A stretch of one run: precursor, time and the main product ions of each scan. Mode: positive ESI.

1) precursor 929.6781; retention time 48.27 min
[{197.183, 4}; {286.990, 100}; {459.452, 5}; {469.328, 67}; {483.343, 65}]

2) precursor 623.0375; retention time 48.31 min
[{147.065, 13}; {149.044, 26}; {221.084, 5}; {400.983, 10}; {460.948, 7}; {534.968, 100}]

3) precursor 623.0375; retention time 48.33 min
[{267.301, 8}; {321.944, 9}; {401.000, 19}; {461.087, 6}; {534.987, 100}; {535.975, 11}; {563.471, 4}; {564.563, 4}; {565.435, 4}; {567.352, 14}; {587.611, 4}; {604.491, 11}; {605.617, 24}; {606.380, 10}]

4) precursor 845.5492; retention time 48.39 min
[{461.388, 5}; {505.365, 10}; {559.400, 6}; {585.567, 100}; {660.723, 15}; {827.768, 7}]

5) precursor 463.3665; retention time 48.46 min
[{85.051, 29}; {99.027, 34}; {100.033, 21}; {141.109, 54}; {142.052, 43}; {155.001, 35}; {155.998, 35}; {290.118, 68}; {291.145, 48}; {304.133, 35}; {305.130, 59}; {308.197, 40}; {309.176, 32}; {322.234, 22}; {323.250, 35}; {351.104, 69}; {445.411, 100}; {446.304, 32}]

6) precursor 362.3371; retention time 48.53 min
[{123.033, 18}; {204.155, 16}; {235.234, 17}; {236.197, 14}; {251.117, 15}; {264.282, 20}; {285.219, 13}; {302.269, 52}; {306.298, 16}; {307.089, 33}; {318.154, 18}; {319.263, 21}; {320.096, 19}; {320.814, 14}; {327.272, 25}; {334.277, 26}; {344.235, 89}; {345.327, 100}]

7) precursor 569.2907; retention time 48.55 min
[{401.105, 18}; {457.168, 100}; {513.230, 16}]

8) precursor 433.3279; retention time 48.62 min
[{85.019, 38}; {99.070, 19}; {127.036, 63}; {141.045, 73}; {148.980, 22}; {239.092, 8}; {275.176, 79}; {288.093, 7}; {289.155, 100}; {293.202, 26}; {307.259, 25}; {319.093, 6}; {320.965, 25}; {322.943, 20}; {383.452, 7}; {397.412, 10}; {415.328, 50}; {416.442, 20}]

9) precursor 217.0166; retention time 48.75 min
[{111.151, 4}; {114.848, 11}; {155.035, 43}; {157.064, 100}; {157.956, 4}; {173.025, 74}; {175.054, 12}; {176.034, 4}; {189.133, 7}; {199.074, 72}; {200.136, 5}]

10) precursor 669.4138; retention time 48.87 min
[{295.355, 14}; {483.474, 7}; {544.724, 11}; {553.645, 9}; {563.295, 11}; {579.403, 17}; {585.896, 13}; {592.499, 8}; {593.444, 7}; {607.545, 9}; {609.668, 7}; {611.535, 50}; {624.482, 12}; {627.428, 12}; {651.119, 100}; {651.748, 50}; {652.494, 30}; {660.963, 11}]

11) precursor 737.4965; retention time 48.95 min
[{183.994, 40}; {423.250, 11}; {482.446, 29}; {483.409, 78}; {505.210, 12}; {596.618, 43}; {625.669, 16}; {639.555, 49}; {660.590, 14}; {664.527, 15}; {676.976, 19}; {678.497, 59}; {679.598, 44}; {691.669, 12}; {701.989, 13}; {718.844, 59}; {719.664, 100}; {720.569, 18}]

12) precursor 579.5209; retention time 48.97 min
[{123.157, 9}; {135.117, 13}; {149.167, 10}; {163.151, 7}; {165.184, 10}; {221.181, 7}; {239.221, 52}; {240.223, 38}; {241.251, 10}; {247.312, 17}; {248.275, 17}; {265.266, 91}; {266.264, 100}; {267.298, 14}; {322.357, 37}; {505.660, 7}; {561.569, 25}; {562.489, 8}]

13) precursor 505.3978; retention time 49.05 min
[{91.098, 15}; {147.065, 53}; {149.044, 100}; {151.042, 23}; {221.083, 28}; {281.050, 69}; {282.051, 27}; {283.048, 70}; {297.234, 16}; {299.061, 26}; {301.060, 29}; {328.961, 40}; {341.017, 19}; {343.015, 34}; {346.971, 33}; {417.033, 63}; {433.363, 21}; {457.698, 18}]

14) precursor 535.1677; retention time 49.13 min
[{447.505, 5}; {452.949, 6}; {463.477, 5}; {475.434, 13}; {477.413, 10}; {479.297, 7}; {488.582, 5}; {499.599, 9}; {516.531, 25}; {517.446, 100}; {518.410, 15}]

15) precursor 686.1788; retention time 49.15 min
[{184.064, 9}; {355.151, 12}; {429.170, 9}; {430.071, 19}; {431.127, 30}; {455.341, 9}; {571.341, 8}; {587.623, 8}; {598.681, 10}; {625.347, 15}; {626.505, 47}; {627.644, 40}; {631.763, 12}; {651.169, 41}; {667.749, 55}; {668.605, 70}; {669.377, 100}; {670.331, 15}]

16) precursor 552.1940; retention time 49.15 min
[{313.179, 100}; {495.527, 4}; {527.691, 5}]

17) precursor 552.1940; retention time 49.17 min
[{313.171, 100}; {492.900, 4}; {493.540, 5}; {495.444, 6}; {497.395, 7}; {517.606, 5}; {534.580, 13}; {535.450, 53}; {536.351, 43}]

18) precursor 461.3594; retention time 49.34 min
[{83.044, 4}; {85.033, 34}; {99.031, 43}; {113.109, 10}; {141.042, 75}; {148.947, 14}; {155.063, 76}; {289.111, 100}; {303.164, 81}; {307.185, 39}; {321.203, 32}]

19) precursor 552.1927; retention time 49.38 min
[{123.083, 6}; {239.300, 17}; {270.260, 37}; {271.195, 53}; {272.292, 10}; {351.359, 21}; {352.234, 17}; {470.382, 35}; {492.432, 11}; {493.549, 6}; {494.396, 10}; {495.430, 7}; {496.469, 6}; {503.256, 13}; {517.538, 10}; {533.469, 51}; {534.557, 89}; {535.482, 100}]

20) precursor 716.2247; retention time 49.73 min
[{147.065, 6}; {149.044, 8}; {184.073, 31}; {207.032, 5}; {221.084, 5}; {223.063, 15}; {225.042, 7}; {237.078, 60}; {266.998, 17}; {281.050, 25}; {285.009, 16}; {299.060, 12}; {311.097, 4}; {341.017, 53}; {355.068, 100}; {359.027, 24}; {371.100, 7}; {429.087, 16}]

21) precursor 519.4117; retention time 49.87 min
[{105.143, 47}; {187.929, 45}; {193.053, 41}; {221.084, 100}; {260.951, 39}; {502.449, 53}]

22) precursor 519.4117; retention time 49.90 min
[{195.143, 7}; {221.126, 11}; {223.150, 7}; {273.270, 6}; {281.133, 10}; {357.192, 13}; {430.875, 9}; {445.479, 6}; {457.482, 7}; {459.426, 13}; {460.802, 12}; {461.538, 9}; {474.201, 9}; {483.569, 10}; {501.460, 100}; {502.522, 28}; {503.305, 10}; {510.971, 7}]

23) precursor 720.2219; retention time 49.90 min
[{184.073, 100}; {185.076, 16}]

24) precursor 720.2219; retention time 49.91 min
[{183.981, 100}; {184.988, 19}; {357.023, 9}; {372.070, 5}; {373.080, 9}; {375.174, 5}; {429.044, 5}; {430.060, 9}; {431.096, 28}; {432.073, 18}; {433.068, 25}; {446.110, 5}; {447.080, 14}; {448.149, 10}; {449.117, 13}; {655.254, 6}; {671.022, 56}; {685.142, 31}]

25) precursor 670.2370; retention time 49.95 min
[{355.157, 78}; {371.091, 19}; {429.084, 5}; {445.152, 12}; {577.224, 7}; {591.839, 9}; {593.169, 100}; {651.573, 8}; {652.498, 15}; {653.510, 4}]

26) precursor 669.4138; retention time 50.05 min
[{213.225, 4}; {488.564, 7}; {489.560, 6}; {522.501, 4}; {544.633, 5}; {581.506, 5}; {593.463, 8}; {609.482, 7}; {611.387, 100}; {633.552, 4}; {651.529, 24}; {652.392, 11}]

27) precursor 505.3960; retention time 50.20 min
[{91.065, 95}; {95.084, 98}; {126.888, 83}; {133.995, 77}; {137.848, 89}; {166.038, 99}; {340.078, 86}; {375.845, 82}; {460.388, 89}; {464.948, 100}]

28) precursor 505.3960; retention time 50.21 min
[{281.153, 8}; {283.164, 4}; {417.389, 8}; {423.078, 4}; {433.449, 6}; {447.505, 19}; {459.401, 7}; {469.500, 13}; {470.541, 4}; {477.491, 4}; {486.513, 10}; {487.506, 100}; {488.462, 29}; {497.007, 17}]

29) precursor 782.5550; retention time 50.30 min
[{184.004, 100}; {184.999, 23}; {186.034, 8}; {723.571, 10}]

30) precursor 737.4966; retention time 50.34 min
[{184.073, 100}; {185.076, 13}; {639.438, 18}]

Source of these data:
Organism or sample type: Homo sapiens
Acquired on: LTQ Orbitrap Velos
Preparation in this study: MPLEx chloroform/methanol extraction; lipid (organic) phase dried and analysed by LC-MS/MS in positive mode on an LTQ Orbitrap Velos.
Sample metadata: treatment: MERS-CoV delta4b mutant infection; method: lipidomics, positive mode; material: Calu-3 2B4 cells; time: 7 hours
Title: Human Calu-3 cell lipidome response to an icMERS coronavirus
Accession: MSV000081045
